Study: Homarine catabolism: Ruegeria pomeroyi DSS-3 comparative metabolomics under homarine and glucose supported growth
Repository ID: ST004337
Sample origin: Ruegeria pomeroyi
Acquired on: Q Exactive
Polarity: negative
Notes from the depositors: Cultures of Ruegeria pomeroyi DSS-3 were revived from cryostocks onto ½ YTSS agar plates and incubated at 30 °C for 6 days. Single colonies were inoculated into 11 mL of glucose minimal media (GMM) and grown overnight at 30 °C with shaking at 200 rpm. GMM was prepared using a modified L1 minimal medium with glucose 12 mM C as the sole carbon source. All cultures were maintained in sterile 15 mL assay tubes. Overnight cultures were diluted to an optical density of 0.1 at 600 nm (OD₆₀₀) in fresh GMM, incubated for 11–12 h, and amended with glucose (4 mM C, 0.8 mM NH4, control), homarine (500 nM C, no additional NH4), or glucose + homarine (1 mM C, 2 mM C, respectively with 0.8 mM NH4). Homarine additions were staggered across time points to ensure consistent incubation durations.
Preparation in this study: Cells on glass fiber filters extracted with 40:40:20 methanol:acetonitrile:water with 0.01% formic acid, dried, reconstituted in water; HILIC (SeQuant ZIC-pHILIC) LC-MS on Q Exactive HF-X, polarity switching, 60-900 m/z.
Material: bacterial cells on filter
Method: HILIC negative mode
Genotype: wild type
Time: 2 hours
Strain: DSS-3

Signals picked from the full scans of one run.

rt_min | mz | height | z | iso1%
7.62 | 115.0389 | 5.2e4 | - | -
7.62 | 293.8912 | 4.3e4 | - | -
7.63 | 214.0803 | 1.2e5 | - | -
7.63 | 188.0923 | 7.7e4 | - | -
7.63 | 311.9016 | 6.7e4 | - | -
7.63 | 234.9323 | 5.3e4 | - | -
7.63 | 157.0112 | 3.9e4 | - | -
7.65 | 121.0508 | 4.0e5 | - | -
7.65 | 66.0085 | 2.7e5 | - | -
7.65 | 135.0666 | 1.9e5 | - | -
7.65 | 96.9589 | 1.8e5 | - | -
7.65 | 108.0191 | 1.3e5 | - | -
7.65 | 84.0191 | 1.3e5 | - | -
7.65 | 90.9701 | 1.3e5 | - | -
7.65 | 72.9918 | 1.2e5 | - | -
7.65 | 202.0728 | 8.3e4 | - | -
7.65 | 225.0892 | 7.6e4 | - | -
7.65 | 187.0618 | 7.3e4 | - | -
7.65 | 140.0456 | 6.6e4 | - | -
7.65 | 156.9956 | 6.4e4 | - | -
7.65 | 174.0776 | 5.8e4 | - | -
7.65 | 127.0503 | 5.6e4 | - | -
7.65 | 123.0188 | 5.6e4 | - | -
7.65 | 116.0342 | 5.4e4 | - | -
7.65 | 178.9961 | 4.9e4 | - | -
7.65 | 100.0028 | 4.3e4 | - | -
7.66 | 210.0590 | 1.1e5 | - | -
7.66 | 94.0286 | 6.6e4 | - | -
7.68 | 213.0736 | 1.4e5 | - | -
7.68 | 134.9721 | 4.4e4 | - | -
7.69 | 283.6375 | 4.6e4 | - | -
7.71 | 138.0186 | 1.5e5 | - | -
7.71 | 152.0344 | 4.7e4 | - | -
7.74 | 61.0164 | 1.6e5 | - | -
7.74 | 61.0260 | 4.5e4 | - | -
7.74 | 226.8534 | 4.4e4 | - | -
7.76 | 130.0400 | 2.3e5 | - | -
7.76 | 102.0549 | 1.4e5 | - | -
7.76 | 119.0603 | 5.9e4 | - | -
7.76 | 89.0133 | 4.9e4 | - | -
7.76 | 107.0370 | 4.7e4 | - | -
7.77 | 82.0286 | 2.6e5 | - | -
7.77 | 314.8488 | 3.7e4 | - | -
7.79 | 61.0015 | 1.3e5 | - | -
7.79 | 410.8367 | 1.0e5 | - | -
7.79 | 333.8591 | 8.5e4 | - | -
7.79 | 331.8613 | 7.6e4 | - | -
7.79 | 122.0844 | 5.2e4 | - | -
7.80 | 408.8388 | 1.1e5 | - | -
7.80 | 334.8564 | 6.2e4 | - | -
7.80 | 76.9868 | 5.2e4 | - | -
7.80 | 117.0181 | 4.8e4 | - | -
7.82 | 184.0852 | 8.7e4 | - | -
7.82 | 123.0189 | 4.9e4 | - | -
7.82 | 127.0502 | 4.5e4 | - | -
7.82 | 183.0669 | 4.1e4 | - | -
7.83 | 267.0736 | 1.2e5 | - | -
7.83 | 116.0242 | 5.6e4 | - | -
7.83 | 206.1009 | 4.9e4 | - | -
7.83 | 85.0395 | 4.5e4 | - | -
7.85 | 145.0510 | 3.7e5 | - | -
7.85 | 133.0509 | 3.1e5 | - | -
7.85 | 131.0353 | 2.7e5 | - | -
7.85 | 118.0399 | 2.6e5 | - | -
7.85 | 147.0666 | 2.3e5 | - | -
7.85 | 163.0617 | 2.2e5 | - | -
7.85 | 148.0507 | 2.1e5 | - | -
7.85 | 122.0348 | 2.1e5 | - | -
7.85 | 157.0510 | 1.9e5 | - | -
7.85 | 222.7644 | 1.4e5 | - | -
7.85 | 172.0621 | 1.3e5 | - | -
7.85 | 177.0774 | 1.1e5 | - | -
7.85 | 161.0459 | 9.8e4 | - | -
7.85 | 189.0772 | 9.6e4 | - | -
7.85 | 90.0085 | 8.6e4 | - | -
7.85 | 216.0884 | 7.4e4 | - | -
7.85 | 160.0507 | 6.3e4 | - | -
7.85 | 185.0824 | 6.2e4 | - | -
7.85 | 187.0618 | 6.1e4 | - | -
7.85 | 184.0618 | 6.0e4 | - | -
7.85 | 190.0727 | 4.2e4 | - | -
7.86 | 61.9981 | 9.7e4 | - | -
7.86 | 167.8508 | 6.7e4 | - | -
7.86 | 161.0824 | 6.5e4 | - | -
7.86 | 80.0106 | 6.5e4 | - | -
7.88 | 203.0820 | 7.7e4 | - | -
7.88 | 63.9994 | 6.3e4 | - | -
7.88 | 118.9103 | 3.6e4 | - | -
7.90 | 174.9060 | 1.6e5 | - | -
7.90 | 119.0239 | 7.3e4 | - | -
7.90 | 108.0385 | 4.9e4 | - | -
7.91 | 61.0007 | 2.8e5 | - | -
7.91 | 61.0166 | 1.6e5 | - | -
7.93 | 178.8434 | 2.3e5 | - | -
7.93 | 61.0359 | 1.3e5 | - | -
7.93 | 158.8441 | 7.8e4 | - | -
7.93 | 115.0389 | 5.5e4 | - | -
7.93 | 123.9721 | 4.8e4 | - | -
7.94 | 218.8956 | 2.6e5 | - | -
7.94 | 86.0235 | 2.1e5 | - | -
7.94 | 141.0005 | 8.0e4 | - | -
7.94 | 61.0049 | 5.1e4 | - | -
7.94 | 460.7820 | 4.0e4 | - | -
7.96 | 184.8222 | 2.7e5 | - | -
7.96 | 82.0286 | 2.6e5 | - | -
7.96 | 136.0506 | 2.2e5 | - | -
7.96 | 61.0168 | 1.8e5 | - | -
7.96 | 186.0778 | 1.6e5 | - | -
7.96 | 162.8401 | 6.3e4 | - | -
7.96 | 292.0047 | 5.5e4 | - | -
7.96 | 164.0456 | 5.4e4 | - | -
7.96 | 72.0079 | 5.0e4 | - | -
7.98 | 374.8685 | 9.4e4 | - | -
7.98 | 152.0456 | 6.8e4 | - | -
7.98 | 226.8503 | 6.2e4 | - | -
7.98 | 107.0371 | 5.1e4 | - | -
7.99 | 303.6811 | 3.7e5 | - | -
7.99 | 358.8734 | 2.7e5 | - | -
7.99 | 305.6792 | 2.7e5 | - | -
7.99 | 180.8413 | 2.6e5 | - | -
7.99 | 117.0910 | 6.2e4 | - | -
7.99 | 336.3274 | 4.7e4 | - | -
8.01 | 301.6831 | 3.3e5 | - | -
8.01 | 256.8789 | 1.6e5 | - | -
8.01 | 302.6823 | 8.0e4 | - | -
8.02 | 214.0803 | 1.6e5 | - | -
8.04 | 220.8936 | 1.4e5 | - | -
8.04 | 360.8714 | 1.1e5 | - | -
8.04 | 224.7624 | 1.0e5 | - | -
8.04 | 354.8776 | 1.0e5 | - | -
8.05 | 253.8836 | 2.2e5 | - | -
8.05 | 216.8977 | 1.8e5 | - | -
8.05 | 376.8664 | 7.9e4 | - | -
8.07 | 356.8753 | 3.0e5 | - | -
8.07 | 61.1154 | 1.9e5 | - | -
8.09 | 121.0508 | 3.8e5 | - | -
8.09 | 136.0506 | 3.4e5 | - | -
8.09 | 163.0617 | 2.8e5 | - | -
8.09 | 148.0507 | 2.5e5 | - | -
8.09 | 110.0348 | 2.3e5 | - | -
8.09 | 220.7664 | 8.5e4 | - | -
8.09 | 87.0075 | 7.7e4 | - | -
8.09 | 221.1543 | 4.7e4 | - | -
8.09 | 126.0298 | 4.0e4 | - | -
8.10 | 307.6774 | 5.4e4 | - | -
8.10 | 311.1687 | 5.4e4 | - | -
8.12 | 180.8263 | 2.7e5 | - | -
8.12 | 160.8421 | 1.2e5 | - | -
8.12 | 63.9994 | 7.3e4 | - | -
8.14 | 255.8814 | 2.1e5 | - | -
8.14 | 61.0263 | 5.9e4 | - | -
8.15 | 171.0669 | 2.0e5 | - | -
8.15 | 117.0181 | 4.6e4 | - | -
8.17 | 176.9039 | 1.5e5 | - | -
8.17 | 168.0493 | 8.0e4 | - | -
8.19 | 82.0398 | 3.3e5 | - | -
8.19 | 68.0130 | 2.8e5 | - | -
8.19 | 123.0553 | 2.2e5 | - | -
8.19 | 110.0348 | 1.8e5 | - | -
8.19 | 66.0085 | 1.7e5 | - | -
8.19 | 107.0239 | 1.7e5 | - | -
8.19 | 111.0552 | 1.3e5 | - | -
8.19 | 114.0185 | 1.1e5 | - | -
8.19 | 61.0031 | 1.1e5 | - | -
8.19 | 91.0208 | 1.0e5 | - | -
8.19 | 67.0289 | 1.0e5 | - | -
8.19 | 113.0345 | 7.4e4 | - | -
8.19 | 127.0503 | 5.4e4 | - | -
8.19 | 161.0455 | 4.9e4 | - | -
8.20 | 61.0168 | 1.7e5 | - | -
8.20 | 138.0663 | 1.5e5 | - | -
8.20 | 299.6852 | 1.2e5 | - | -
8.20 | 61.9981 | 9.8e4 | - | -
8.20 | 134.0714 | 6.0e4 | - | -
8.20 | 157.0113 | 5.4e4 | - | -
8.20 | 61.0268 | 4.9e4 | - | -
8.22 | 214.0811 | 1.5e5 | - | -
8.22 | 290.0068 | 7.2e4 | - | -
8.22 | 169.8488 | 7.1e4 | - | -
8.24 | 105.0446 | 2.2e5 | - | -
8.24 | 147.0667 | 1.5e5 | - | -
8.24 | 108.0191 | 1.2e5 | - | -
8.24 | 144.0558 | 9.3e4 | - | -
8.24 | 93.0082 | 9.0e4 | - | -
8.24 | 121.0396 | 8.9e4 | - | -
8.24 | 149.0459 | 8.2e4 | - | -
8.24 | 110.0429 | 7.6e4 | - | -
8.24 | 96.0555 | 7.3e4 | - | -
8.24 | 100.0392 | 6.6e4 | - | -
8.25 | 189.0772 | 9.7e4 | - | -
8.27 | 213.0736 | 1.5e5 | - | -
8.29 | 115.0753 | 1.5e5 | - | -
8.29 | 304.6803 | 9.6e4 | - | -
8.32 | 336.3274 | 4.4e4 | - | -
8.33 | 108.9951 | 4.8e4 | - | -
8.35 | 276.8639 | 3.9e4 | - | -
8.37 | 129.0910 | 7.8e4 | - | -
8.37 | 306.6781 | 7.3e4 | - | -
8.37 | 221.1542 | 4.6e4 | - | -
8.38 | 154.0864 | 4.6e4 | - | -
8.38 | 165.0773 | 3.5e4 | - | -
8.40 | 167.8508 | 5.5e4 | - | -
8.40 | 67.0289 | 4.9e4 | - | -
8.40 | 94.0286 | 4.8e4 | - | -
8.40 | 61.0097 | 4.5e4 | - | -
8.40 | 256.0860 | 4.4e4 | - | -
8.42 | 115.0057 | 4.9e4 | - | -
8.42 | 82.0479 | 4.1e4 | - | -
8.43 | 410.8364 | 1.7e5 | - | -
8.43 | 408.8387 | 1.6e5 | - | -
8.43 | 331.8611 | 1.2e5 | - | -
8.43 | 239.1399 | 6.0e4 | - | -
8.43 | 61.0267 | 5.5e4 | - | -
8.43 | 171.1382 | 5.1e4 | - | -
8.43 | 87.0188 | 5.1e4 | - | -
8.45 | 119.0239 | 5.8e4 | - | -
8.45 | 127.0502 | 3.7e4 | - | -
8.47 | 194.9392 | 1.1e5 | - | -
8.47 | 314.8488 | 7.4e4 | - | -
8.47 | 115.0389 | 5.4e4 | - | -
8.47 | 292.0047 | 4.9e4 | - | -
8.48 | 173.9567 | 1.3e5 | - | -
8.48 | 313.9312 | 5.5e4 | - | -
8.48 | 283.6374 | 4.1e4 | - | -
8.50 | 174.9540 | 9.7e4 | - | -
8.52 | 116.9274 | 1.6e5 | - | -
8.52 | 128.0091 | 1.0e5 | - | -
8.52 | 61.0174 | 7.6e4 | - | -
8.52 | 292.8915 | 7.1e4 | - | -
8.52 | 259.7313 | 6.8e4 | - | -
8.52 | 155.9460 | 6.5e4 | - | -
8.52 | 123.9729 | 3.9e4 | - | -
8.52 | 156.9431 | 3.9e4 | - | -
8.53 | 77.9684 | 1.1e5 | - | -
8.53 | 310.9022 | 9.8e4 | - | -
8.53 | 242.0781 | 7.7e4 | - | -
8.53 | 312.8510 | 5.5e4 | - | -
8.53 | 61.0057 | 3.6e4 | - | -
8.55 | 131.0353 | 2.1e5 | - | -
8.56 | 138.8743 | 8.8e4 | - | -
8.56 | 257.7336 | 7.9e4 | - | -
8.56 | 108.0555 | 6.9e4 | - | -
8.56 | 136.8765 | 5.6e4 | - | -
8.58 | 96.9685 | 2.6e5 | - | -
8.58 | 214.0804 | 1.3e5 | - | -
8.58 | 235.9532 | 9.1e4 | - | -
8.58 | 227.2014 | 6.3e4 | - | -
8.58 | 268.9015 | 5.7e4 | - | -
8.58 | 230.9163 | 5.1e4 | - | -
8.58 | 178.8144 | 3.5e4 | - | -
8.60 | 364.8892 | 1.1e5 | - | -
8.60 | 213.7834 | 7.2e4 | - | -
8.60 | 215.7808 | 6.2e4 | - | -
8.61 | 121.0508 | 2.3e5 | - | -
8.61 | 120.0556 | 2.3e5 | - | -
8.61 | 118.0399 | 1.8e5 | - | -
8.61 | 198.0780 | 9.4e4 | - | -
8.61 | 172.0621 | 8.9e4 | - | -
8.61 | 149.0459 | 6.6e4 | - | -
8.61 | 135.0554 | 6.0e4 | - | -
8.61 | 146.0350 | 5.9e4 | - | -
8.61 | 190.0728 | 5.3e4 | - | -
8.61 | 123.9009 | 4.4e4 | - | -
8.61 | 115.0025 | 3.6e4 | - | -
8.61 | 138.0298 | 3.5e4 | - | -
8.63 | 134.0349 | 1.9e5 | - | -
8.63 | 107.0432 | 1.7e5 | - | -
8.63 | 135.0665 | 4.5e4 | - | -
8.63 | 174.0776 | 4.4e4 | - | -
8.63 | 225.0889 | 4.1e4 | - | -
8.64 | 211.7859 | 4.4e4 | - | -
8.66 | 151.0252 | 4.4e4 | - | -
8.68 | 116.0705 | 1.0e5 | - | -
8.68 | 164.0457 | 4.2e4 | - | -
8.69 | 194.9053 | 1.3e5 | - | -
8.69 | 213.0736 | 1.3e5 | - | -
8.69 | 170.8324 | 9.3e4 | - | -
8.69 | 61.0166 | 8.1e4 | - | -
8.69 | 366.8864 | 5.1e4 | - | -
8.69 | 107.0370 | 4.4e4 | - | -
8.72 | 150.0412 | 5.1e4 | - | -
8.74 | 93.0333 | 1.3e5 | - | -
8.74 | 127.0503 | 5.7e4 | - | -
8.74 | 306.9305 | 5.0e4 | - | -
8.75 | 130.0400 | 2.3e5 | - | -
8.75 | 118.0399 | 2.3e5 | - | -
8.75 | 131.0353 | 2.3e5 | - | -
8.75 | 157.0510 | 1.8e5 | - | -
8.75 | 147.0667 | 1.3e5 | - | -
8.75 | 136.0119 | 9.2e4 | - | -
8.75 | 90.0085 | 7.4e4 | - | -
8.75 | 116.0243 | 7.1e4 | - | -
8.75 | 184.0620 | 6.6e4 | - | -
8.75 | 133.0590 | 5.7e4 | - | -
8.75 | 156.0557 | 5.7e4 | - | -
8.75 | 161.0824 | 5.7e4 | - | -
8.75 | 162.0777 | 5.1e4 | - | -
8.75 | 119.0603 | 5.0e4 | - | -
8.75 | 203.0929 | 5.0e4 | - | -
8.75 | 202.0727 | 5.0e4 | - | -
8.75 | 164.0344 | 4.8e4 | - | -
8.75 | 69.0082 | 4.7e4 | - | -
8.75 | 110.0429 | 4.2e4 | - | -
8.75 | 151.0617 | 4.1e4 | - | -
8.75 | 108.0385 | 3.6e4 | - | -
8.75 | 221.1543 | 3.5e4 | - | -
8.77 | 159.0667 | 1.6e5 | - | -
8.77 | 172.8296 | 6.3e4 | - | -
8.79 | 177.0773 | 1.2e5 | - | -
8.79 | 187.0616 | 5.8e4 | - | -
8.79 | 216.0883 | 5.3e4 | - | -
8.79 | 152.0456 | 4.8e4 | - | -
8.79 | 210.0780 | 4.6e4 | - | -
8.80 | 130.9562 | 3.5e5 | - | -
8.80 | 61.0164 | 1.0e5 | - | -
8.82 | 94.9238 | 4.0e5 | - | -
8.82 | 124.1208 | 1.3e5 | - | -
8.82 | 304.9335 | 5.9e4 | - | -
8.83 | 189.0155 | 8.4e4 | - | -
8.83 | 61.0258 | 5.1e4 | - | -
8.83 | 72.9919 | 4.1e4 | - | -
8.85 | 167.8359 | 2.4e5 | - | -
8.85 | 212.9280 | 1.2e5 | - | -
8.85 | 100.0392 | 5.8e4 | - | -
8.85 | 173.8280 | 5.6e4 | - | -
8.85 | 131.9557 | 3.9e4 | - | -
8.85 | 115.0056 | 3.7e4 | - | -
8.86 | 293.1144 | 3.7e5 | 1 | 16
8.86 | 227.0225 | 5.8e4 | - | -
8.86 | 170.9961 | 4.5e4 | - | -
8.86 | 226.8448 | 3.9e4 | - | -
8.86 | 147.0291 | 3.5e4 | - | -
8.88 | 136.8906 | 1.9e5 | - | -
8.88 | 130.9951 | 9.5e4 | - | -
8.88 | 95.9749 | 6.4e4 | - | -
8.88 | 329.1526 | 6.2e4 | - | -
8.88 | 88.9868 | 4.6e4 | - | -
8.89 | 201.0770 | 6.2e4 | - | -
8.89 | 168.8354 | 5.7e4 | - | -
8.89 | 330.1658 | 5.6e4 | - | -
8.89 | 89.0133 | 4.4e4 | - | -
8.89 | 209.9389 | 4.1e4 | - | -
8.91 | 169.8331 | 3.1e5 | - | -
8.91 | 132.9533 | 2.1e5 | - | -
8.91 | 295.1065 | 3.7e4 | - | -
8.93 | 135.8937 | 8.4e4 | - | -
8.93 | 84.0191 | 6.1e4 | - | -
8.93 | 67.0289 | 5.0e4 | - | -
8.93 | 273.1013 | 4.3e4 | - | -
8.93 | 225.0890 | 3.8e4 | - | -
8.94 | 188.0922 | 2.0e5 | - | -
8.94 | 328.1685 | 1.5e5 | - | -
8.94 | 223.0285 | 1.2e5 | - | -
8.94 | 242.1033 | 6.9e4 | - | -
8.94 | 238.1276 | 3.7e4 | - | -
8.96 | 116.0242 | 6.9e4 | - | -
8.96 | 160.0507 | 6.2e4 | - | -
8.96 | 133.0397 | 6.1e4 | - | -
8.96 | 152.8828 | 5.8e4 | - | -
8.96 | 123.0188 | 4.5e4 | - | -
8.96 | 119.0239 | 4.2e4 | - | -
8.96 | 110.0236 | 4.0e4 | - | -
8.97 | 289.9086 | 4.9e4 | - | -
8.97 | 281.1119 | 4.6e4 | - | -
8.99 | 225.0256 | 1.4e5 | - | -
8.99 | 336.8986 | 1.4e5 | - | -
8.99 | 150.8857 | 5.9e4 | - | -
9.00 | 108.9951 | 3.6e4 | - | -
9.02 | 312.9084 | 4.1e5 | 1 | 30
9.02 | 132.8668 | 2.2e5 | - | -
9.02 | 211.9308 | 1.7e5 | 1 | 20
9.02 | 260.1334 | 1.6e5 | - | -
9.02 | 61.0181 | 6.6e4 | - | -
9.02 | 185.0823 | 4.0e4 | - | -
9.02 | 335.9020 | 3.6e4 | - | -
9.04 | 92.0242 | 3.0e5 | - | -
9.04 | 65.0132 | 2.6e5 | - | -
9.04 | 133.0509 | 2.0e5 | - | -
9.04 | 171.0666 | 1.8e5 | - | -
9.04 | 148.0507 | 1.7e5 | - | -
9.04 | 122.0348 | 1.4e5 | - | -
9.04 | 186.0778 | 1.2e5 | - | -
9.04 | 66.0085 | 1.2e5 | - | -
9.04 | 107.0239 | 1.2e5 | - | -
9.04 | 187.0969 | 1.1e5 | - | -
9.04 | 112.9981 | 1.0e5 | - | -
9.04 | 125.0345 | 9.5e4 | - | -
9.04 | 108.0191 | 9.2e4 | - | -
9.04 | 173.0823 | 8.4e4 | - | -
9.04 | 149.0457 | 7.4e4 | - | -
9.04 | 161.0452 | 7.0e4 | - | -
9.04 | 152.0456 | 6.1e4 | - | -
9.04 | 315.9050 | 5.5e4 | - | -
9.04 | 172.0276 | 5.0e4 | - | -
9.04 | 151.0616 | 4.9e4 | - | -
9.04 | 190.0728 | 4.7e4 | - | -
9.04 | 72.9918 | 4.3e4 | - | -
9.04 | 337.8986 | 3.9e4 | - | -
9.04 | 164.0457 | 3.6e4 | - | -
9.05 | 61.0167 | 1.1e5 | - | -
